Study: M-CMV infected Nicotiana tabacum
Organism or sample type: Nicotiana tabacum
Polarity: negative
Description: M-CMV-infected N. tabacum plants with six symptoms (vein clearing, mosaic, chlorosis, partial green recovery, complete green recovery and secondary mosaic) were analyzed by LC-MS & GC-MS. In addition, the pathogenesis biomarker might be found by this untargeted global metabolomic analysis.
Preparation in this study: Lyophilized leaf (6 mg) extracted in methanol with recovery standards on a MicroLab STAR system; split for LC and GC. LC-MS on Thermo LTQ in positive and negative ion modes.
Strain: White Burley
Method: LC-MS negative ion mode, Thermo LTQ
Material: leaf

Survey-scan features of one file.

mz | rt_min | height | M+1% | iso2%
190.9 | 0.56 | 1.0e5 | 7 | -
172.9 | 0.56 | 3.2e4 | - | -
266.9 | 0.58 | 3.8e4 | - | -
203.0 | 0.58 | 9.9e3 | - | -
132.9 | 0.59 | 2.0e6 | 4 | -
194.9 | 0.59 | 3.4e5 | 4 | 7
117.0 | 0.59 | 1.3e5 | 5 | -
103.0 | 0.59 | 7.6e4 | - | -
230.9 | 0.59 | 6.3e4 | - | -
115.0 | 0.59 | 5.4e4 | - | -
292.6 | 0.59 | 3.7e4 | - | -
275.0 | 0.59 | 3.4e4 | - | -
259.1 | 0.59 | 1.9e4 | - | -
274.0 | 0.59 | 1.1e4 | - | -
390.5 | 0.59 | 7.2e3 | - | -
145.0 | 0.60 | 1.2e5 | - | -
206.9 | 0.60 | 1.5e4 | - | -
357.1 | 0.60 | 1.0e4 | - | -
146.0 | 0.61 | 4.1e5 | 8 | -
244.0 | 0.61 | 3.2e4 | - | -
306.9 | 0.61 | 1.1e4 | - | -
412.8 | 0.61 | 9.4e3 | - | -
273.0 | 0.61 | 7.3e3 | - | -
96.9 | 0.62 | 1.1e6 | 4 | -
98.9 | 0.62 | 3.6e5 | 3 | -
191.0 | 0.62 | 1.6e5 | 8 | 9
135.0 | 0.62 | 1.2e5 | - | -
209.0 | 0.62 | 8.6e4 | - | -
81.0 | 0.62 | 7.2e4 | - | -
181.9 | 0.62 | 2.7e4 | - | -
175.1 | 0.62 | 2.6e4 | 17 | -
83.0 | 0.62 | 2.4e4 | - | -
93.0 | 0.62 | 2.2e4 | - | -
227.0 | 0.62 | 1.9e4 | - | -
204.1 | 0.62 | 1.5e4 | - | -
105.1 | 0.62 | 1.5e4 | - | -
153.0 | 0.62 | 1.2e4 | - | -
242.0 | 0.62 | 1.1e4 | - | -
167.9 | 0.62 | 1.1e4 | - | -
350.9 | 0.62 | 1.0e4 | - | -
95.1 | 0.62 | 9.4e3 | - | -
252.9 | 0.62 | 9.4e3 | - | -
302.1 | 0.62 | 8.7e3 | - | -
151.0 | 0.62 | 8.3e3 | - | -
301.0 | 0.62 | 7.6e3 | - | -
251.0 | 0.62 | 7.5e3 | - | -
220.1 | 0.62 | 7.3e3 | - | -
269.0 | 0.62 | 7.2e3 | - | -
388.9 | 0.62 | 7.0e3 | - | -
233.0 | 0.62 | 6.9e3 | - | -
343.0 | 0.62 | 6.9e3 | - | -
353.2 | 0.62 | 6.8e3 | - | -
453.9 | 0.62 | 6.7e3 | - | -
276.9 | 0.62 | 6.6e3 | - | -
400.0 | 0.62 | 6.5e3 | - | -
508.9 | 0.62 | 6.5e3 | - | -
110.9 | 0.63 | 2.7e4 | - | -
170.9 | 0.63 | 2.2e4 | - | -
113.0 | 0.63 | 1.7e4 | - | -
168.9 | 0.63 | 1.1e4 | - | -
382.9 | 0.63 | 1.0e4 | 38 | -
241.0 | 0.63 | 9.6e3 | - | -
247.0 | 0.63 | 9.6e3 | - | -
316.9 | 0.63 | 9.3e3 | - | -
484.2 | 0.63 | 9.1e3 | - | -
452.9 | 0.63 | 9.0e3 | - | -
500.7 | 0.63 | 8.8e3 | - | -
127.0 | 0.63 | 8.7e3 | - | -
321.0 | 0.63 | 8.7e3 | - | -
325.1 | 0.63 | 8.4e3 | - | -
268.0 | 0.63 | 8.3e3 | - | -
505.8 | 0.63 | 8.1e3 | - | -
431.8 | 0.63 | 8.0e3 | - | -
535.0 | 0.63 | 8.0e3 | - | -
158.0 | 0.63 | 8.0e3 | - | -
252.1 | 0.63 | 8.0e3 | - | -
728.1 | 0.63 | 7.9e3 | - | -
362.2 | 0.63 | 7.9e3 | - | -
254.1 | 0.63 | 7.8e3 | - | -
530.1 | 0.63 | 7.7e3 | - | -
443.0 | 0.63 | 7.7e3 | - | -
271.0 | 0.63 | 7.7e3 | - | -
629.7 | 0.63 | 7.6e3 | - | -
444.9 | 0.63 | 7.6e3 | - | -
612.7 | 0.63 | 7.6e3 | - | -
242.9 | 0.63 | 7.4e3 | - | -
415.2 | 0.63 | 7.4e3 | - | -
563.9 | 0.63 | 7.3e3 | - | -
365.0 | 0.63 | 7.2e3 | - | -
421.0 | 0.63 | 7.2e3 | - | -
523.9 | 0.63 | 7.2e3 | - | -
499.0 | 0.63 | 7.0e3 | - | -
361.0 | 0.63 | 7.0e3 | - | -
462.9 | 0.63 | 7.0e3 | - | -
305.0 | 0.63 | 7.0e3 | - | -
341.1 | 0.63 | 6.9e3 | - | -
470.1 | 0.63 | 6.9e3 | - | -
308.0 | 0.63 | 6.9e3 | - | -
228.1 | 0.63 | 6.9e3 | - | -
406.8 | 0.63 | 6.9e3 | - | -
188.9 | 0.63 | 6.8e3 | - | -
414.0 | 0.63 | 6.7e3 | - | -
379.9 | 0.63 | 6.6e3 | - | -
376.9 | 0.63 | 6.6e3 | - | -
496.8 | 0.63 | 6.6e3 | - | -
601.6 | 0.63 | 6.6e3 | - | -
396.0 | 0.63 | 6.5e3 | - | -
210.0 | 0.63 | 6.4e4 | 24 | 19
137.9 | 0.63 | 4.0e4 | 13 | 26
167.0 | 0.63 | 3.1e4 | - | -
108.9 | 0.63 | 1.9e4 | - | -
136.9 | 0.63 | 1.4e4 | - | -
183.0 | 0.63 | 1.3e4 | - | -
205.1 | 0.63 | 1.2e4 | - | -
310.8 | 0.63 | 9.9e3 | - | -
197.9 | 0.63 | 9.7e3 | - | -
224.9 | 0.63 | 9.7e3 | - | -
198.9 | 0.63 | 8.0e3 | - | -
120.1 | 0.63 | 7.8e3 | - | -
272.1 | 0.63 | 6.7e3 | - | -
281.1 | 0.63 | 6.5e3 | - | -
135.9 | 0.64 | 6.7e4 | - | -
108.0 | 0.64 | 2.6e4 | - | -
194.0 | 0.64 | 2.0e4 | - | -
226.0 | 0.64 | 1.7e4 | - | -
236.8 | 0.64 | 1.7e4 | - | -
235.9 | 0.64 | 1.6e4 | - | -
336.8 | 0.64 | 1.1e4 | - | -
298.8 | 0.64 | 9.2e3 | - | -
237.9 | 0.64 | 8.8e3 | - | -
238.9 | 0.64 | 8.5e3 | - | -
234.9 | 0.64 | 7.4e3 | - | -
162.9 | 0.65 | 4.1e5 | 4 | 10
131.0 | 0.65 | 8.0e4 | - | -
263.8 | 0.65 | 7.6e4 | 11 | 18
262.9 | 0.65 | 4.4e4 | - | -
363.8 | 0.65 | 2.0e4 | - | -
337.9 | 0.65 | 1.1e4 | - | -
464.9 | 0.65 | 1.0e4 | - | -
438.9 | 0.65 | 8.8e3 | - | -
437.9 | 0.65 | 8.0e3 | - | -
869.6 | 0.65 | 7.5e3 | 46 | -
772.8 | 0.65 | 7.4e3 | 51 | -
770.7 | 0.65 | 7.2e3 | - | -
162.0 | 0.66 | 1.6e5 | - | -
465.8 | 0.66 | 3.1e4 | - | -
262.0 | 0.66 | 2.6e4 | - | -
566.7 | 0.66 | 1.7e4 | - | -
362.9 | 0.66 | 1.4e4 | - | -
667.7 | 0.66 | 1.3e4 | - | -
367.0 | 0.66 | 1.2e4 | - | -
768.7 | 0.66 | 1.0e4 | - | -
548.9 | 0.66 | 9.8e3 | - | -
568.8 | 0.66 | 7.2e3 | - | -
852.9 | 0.66 | 6.6e3 | 74 | -
123.9 | 0.66 | 8.1e5 | - | -
124.9 | 0.66 | 4.0e5 | 3 | -
208.1 | 0.66 | 4.6e4 | - | -
246.1 | 0.66 | 3.5e4 | - | -
245.0 | 0.66 | 2.0e4 | - | -
260.9 | 0.66 | 1.1e4 | - | -
347.0 | 0.66 | 1.1e4 | - | -
152.0 | 0.66 | 1.0e4 | - | -
145.1 | 0.67 | 3.4e5 | - | -
249.1 | 0.67 | 2.4e5 | 8 | 4
248.1 | 0.67 | 3.8e4 | - | -
181.1 | 0.67 | 2.1e4 | - | -
329.2 | 0.67 | 1.8e4 | - | -
287.0 | 0.67 | 1.7e4 | 25 | -
315.2 | 0.67 | 1.2e4 | - | -
356.0 | 0.67 | 8.5e3 | - | -
330.3 | 0.67 | 6.6e3 | - | -
332.2 | 0.68 | 1.3e5 | 13 | 5
222.1 | 0.68 | 1.0e5 | - | -
191.1 | 0.68 | 8.2e4 | - | -
118.2 | 0.68 | 5.3e4 | - | -
224.1 | 0.68 | 3.3e4 | - | -
331.4 | 0.68 | 3.2e4 | - | -
370.0 | 0.68 | 3.0e4 | 28 | -
411.1 | 0.68 | 2.5e4 | - | -
318.1 | 0.68 | 2.3e4 | 29 | -
221.1 | 0.68 | 1.6e4 | - | -
410.1 | 0.68 | 1.4e4 | - | -
369.2 | 0.68 | 1.3e4 | - | -
557.0 | 0.68 | 1.2e4 | 39 | -
104.1 | 0.68 | 1.2e4 | - | -
365.2 | 0.68 | 1.0e4 | - | -
516.0 | 0.68 | 9.4e3 | - | -
407.9 | 0.68 | 8.1e3 | - | -
377.4 | 0.68 | 7.4e3 | - | -
550.0 | 0.68 | 7.4e3 | - | -
543.2 | 0.68 | 7.1e3 | - | -
554.0 | 0.68 | 6.9e3 | - | -
556.0 | 0.68 | 6.9e3 | - | -
285.1 | 0.68 | 6.8e3 | - | -
408.9 | 0.68 | 6.6e3 | - | -
405.2 | 0.68 | 6.5e3 | - | -
186.1 | 0.68 | 6.7e5 | 8 | 3
97.0 | 0.68 | 3.1e5 | - | -
185.1 | 0.68 | 1.2e5 | - | -
